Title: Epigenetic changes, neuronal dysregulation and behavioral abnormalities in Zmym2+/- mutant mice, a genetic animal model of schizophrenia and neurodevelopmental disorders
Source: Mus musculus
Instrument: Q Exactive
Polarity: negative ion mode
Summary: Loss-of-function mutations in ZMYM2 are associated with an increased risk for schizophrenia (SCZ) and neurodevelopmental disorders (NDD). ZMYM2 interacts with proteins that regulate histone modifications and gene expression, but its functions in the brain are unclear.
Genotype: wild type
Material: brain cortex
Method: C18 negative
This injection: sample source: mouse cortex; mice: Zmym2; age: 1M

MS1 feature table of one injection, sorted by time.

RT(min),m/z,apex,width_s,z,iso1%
17.73,133.052,2.6e5,1,-,-
17.76,135.895,1.9e6,3,1,7
17.76,107.036,1.2e6,1,-,-
17.76,134.000,1.2e6,3,-,-
17.76,118.041,3.4e5,1,-,-
17.76,92.025,3.1e5,1,-,-
17.76,91.030,2.3e5,1,-,-
17.77,107.036,1.8e6,1,-,-
17.77,131.036,1.3e6,1,-,-
17.77,145.052,8.4e5,2,-,-
17.77,137.892,7.4e5,3,-,-
17.77,90.009,4.2e5,2,-,-
17.77,133.052,4.0e5,2,-,-
17.77,149.976,3.7e5,2,-,-
17.77,157.052,3.7e5,2,-,-
17.77,172.063,3.2e5,2,-,-
17.77,149.986,2.8e5,2,-,-
17.77,116.025,2.8e5,1,-,-
17.77,132.057,2.3e5,2,-,-
17.78,146.011,1.0e6,3,-,-
17.78,150.991,1.0e6,3,-,-
17.78,149.988,8.9e5,4,-,-
17.78,134.899,2.6e5,9,-,-
17.79,150.014,2.3e5,2,-,-
17.80,107.044,4.2e5,2,-,-
17.81,83.025,6.3e5,6,-,-
17.81,131.036,1.6e6,2,-,-
17.81,130.041,6.2e5,2,-,-
17.81,157.052,5.2e5,2,-,-
17.81,120.057,3.8e5,2,-,-
17.81,172.063,3.8e5,2,-,-
17.81,116.025,3.1e5,1,-,-
17.81,171.067,2.8e5,4,-,-
17.81,213.089,2.7e5,2,-,-
17.81,155.036,2.6e5,2,-,-
17.82,146.011,1.0e6,1,-,-
17.84,131.036,7.3e5,2,-,-
17.84,130.041,3.1e5,2,-,-
17.86,145.052,6.9e5,1,-,-
17.86,130.041,6.0e5,2,1,9
17.86,172.063,4.4e5,1,-,-
17.86,157.052,4.3e5,1,-,-
17.86,133.052,4.0e5,2,-,-
17.86,120.057,3.6e5,2,-,-
17.86,90.009,3.3e5,1,-,-
17.86,116.025,3.2e5,1,-,-
17.86,213.089,2.7e5,1,-,-
17.86,118.041,2.7e5,1,-,-
17.86,171.067,2.5e5,4,-,-
17.86,149.975,2.3e5,4,-,-
17.86,132.057,2.3e5,1,-,-
17.86,121.052,2.2e5,1,-,-
17.88,135.895,1.8e6,6,1,6
17.88,150.991,9.4e5,12,-,-
17.88,149.988,6.8e5,5,-,-
17.88,107.036,1.6e6,1,-,-
17.88,90.009,5.4e5,1,-,-
17.88,116.025,3.1e5,1,-,-
17.88,92.025,2.6e5,1,-,-
17.88,91.030,2.3e5,1,-,-
17.90,114.010,2.5e5,2,-,-
17.90,141.020,2.4e5,2,-,-
17.93,121.029,3.7e5,12,-,-
17.94,131.036,6.9e5,1,-,-
17.94,130.041,3.0e5,1,-,-
17.94,145.051,2.4e5,1,-,-
17.95,121.029,2.9e5,1,-,-
17.96,149.988,6.3e5,8,-,-
17.96,137.892,5.4e5,2,-,-
17.96,145.052,2.7e5,2,-,-
17.97,135.895,1.7e6,3,1,4
17.97,149.989,5.7e5,2,-,-
18.00,131.036,1.1e6,1,-,-
18.02,135.895,1.7e6,1,1,6
18.03,131.036,1.3e6,1,-,-
18.03,83.025,1.3e6,1,1,3
18.03,150.991,1.2e6,3,-,-
18.03,145.052,8.7e5,3,1,6
18.03,149.988,7.1e5,11,-,-
18.03,107.044,6.9e5,1,-,-
18.03,133.052,6.7e5,1,-,-
18.03,121.029,4.7e5,8,-,-
18.03,149.976,4.3e5,1,-,-
18.03,120.057,4.3e5,2,-,-
18.03,172.063,4.0e5,2,1,10
18.03,150.014,3.4e5,2,-,-
18.03,132.057,3.3e5,2,1,11
18.03,92.025,3.3e5,2,-,-
18.03,118.041,3.1e5,3,-,-
18.03,121.052,2.9e5,2,-,-
18.03,186.078,2.8e5,2,1,9
18.03,91.030,2.8e5,2,-,-
18.03,213.089,2.7e5,2,-,-
18.03,150.004,2.6e5,5,-,-
18.03,156.012,2.3e5,4,-,-
18.04,107.036,1.6e6,2,-,-
18.04,131.036,1.4e6,1,1,7
18.04,90.009,8.5e5,1,-,-
18.04,130.041,5.2e5,2,-,-
18.04,157.052,3.8e5,2,-,-
18.04,116.025,3.7e5,1,-,-
18.05,171.067,2.4e5,2,1,14
18.05,135.895,1.3e6,2,-,-
18.05,146.011,9.5e5,2,-,-
18.05,83.025,7.2e5,1,-,-
18.08,131.036,5.9e5,2,-,-
18.10,135.895,1.9e6,2,1,4
18.10,146.011,1.3e6,4,-,-
18.10,150.991,1.2e6,12,-,-
18.10,110.008,1.0e6,10,-,-
18.10,89.024,4.8e5,14,-,-
18.10,146.966,3.7e5,13,-,-
18.10,312.172,3.6e5,11,-,-
18.11,131.036,2.3e5,1,-,-
18.12,135.895,1.3e6,1,1,6
18.14,107.036,6.1e5,1,-,-
18.14,135.895,1.5e6,1,1,4
18.14,141.017,5.9e5,17,-,-
18.14,145.052,6.7e5,2,-,-
18.14,90.009,4.4e5,1,-,-
18.17,135.895,1.7e6,2,1,5
18.18,83.025,9.9e5,2,-,-
18.19,131.036,2.0e6,1,1,6
18.19,135.895,1.5e6,3,1,4
18.19,145.052,1.4e6,1,1,7
18.19,107.044,1.0e6,1,-,-
18.19,90.009,9.7e5,1,-,-
18.19,149.989,6.9e5,8,-,-
18.19,130.041,6.1e5,2,-,-
18.19,133.052,5.8e5,2,-,-
18.19,157.052,5.0e5,2,-,-
18.19,172.063,4.6e5,2,-,-
18.19,118.041,4.5e5,1,-,-
18.19,92.025,4.1e5,1,-,-
18.19,116.025,4.1e5,1,-,-
18.19,91.030,3.4e5,1,-,-
18.19,213.089,3.1e5,3,-,-
18.19,132.057,3.0e5,3,1,12
18.19,171.067,2.8e5,5,-,-
18.19,121.052,2.3e5,3,-,-
18.20,156.012,2.6e5,7,-,-
18.21,158.939,2.1e6,4,-,-
18.21,137.892,4.2e5,4,-,-
18.22,150.012,2.7e5,2,-,-
18.22,131.036,1.2e6,1,-,-
18.22,90.009,6.1e5,1,-,-
18.22,116.025,3.3e5,1,-,-
18.22,120.057,3.2e5,1,-,-
18.22,186.078,2.3e5,5,-,-
18.27,107.036,1.9e6,1,-,-
18.27,131.036,1.6e6,1,1,6
18.27,145.052,9.2e5,1,-,-
18.27,107.044,8.8e5,1,-,-
18.27,130.041,6.1e5,1,-,-
18.27,133.052,5.1e5,1,-,-
18.27,116.025,4.7e5,1,-,-
18.27,92.025,4.0e5,1,-,-
18.27,157.052,3.9e5,1,-,-
18.27,118.041,3.7e5,1,-,-
18.27,172.063,3.6e5,1,-,-
18.27,91.030,3.6e5,1,-,-
18.27,120.057,3.6e5,1,-,-
18.27,132.057,2.8e5,1,-,-
18.28,135.895,1.5e6,4,1,5
18.28,146.011,1.1e6,2,-,-
18.28,150.991,1.1e6,5,-,-
18.28,132.900,6.5e5,14,-,-
18.28,149.988,6.0e5,7,-,-
18.28,121.029,5.3e5,11,-,-
18.31,135.895,1.1e6,2,-,-
18.31,146.011,9.3e5,4,-,-
18.31,150.013,2.3e5,1,-,-
18.32,135.895,1.3e6,2,-,-
18.36,131.036,1.9e6,1,1,7
18.36,107.036,1.9e6,1,-,-
18.36,135.895,1.2e6,2,1,5
18.36,145.052,9.0e5,1,-,-
18.36,83.025,7.8e5,2,-,-
18.36,107.044,7.6e5,1,-,-
18.36,130.041,7.3e5,1,1,7
18.36,90.009,6.1e5,1,-,-
18.36,120.057,5.0e5,1,-,-
18.36,133.052,4.9e5,1,-,-
18.36,92.025,2.9e5,1,-,-
18.36,132.057,2.9e5,1,-,-
18.36,118.041,2.7e5,1,-,-
18.36,186.078,2.6e5,1,-,-
18.36,91.030,2.5e5,1,-,-
18.36,147.068,2.5e5,1,-,-
18.36,157.052,5.4e5,1,-,-
18.36,172.063,4.4e5,1,-,-
18.36,171.067,3.4e5,1,-,-
18.36,116.025,3.1e5,1,-,-
18.36,213.089,3.0e5,1,-,-
18.36,156.012,2.5e5,2,-,-
18.37,158.939,2.0e6,3,-,-
18.39,135.895,1.1e6,1,1,6
18.39,107.036,1.2e6,1,-,-
18.39,131.036,8.6e5,1,-,-
18.39,145.052,5.4e5,1,-,-
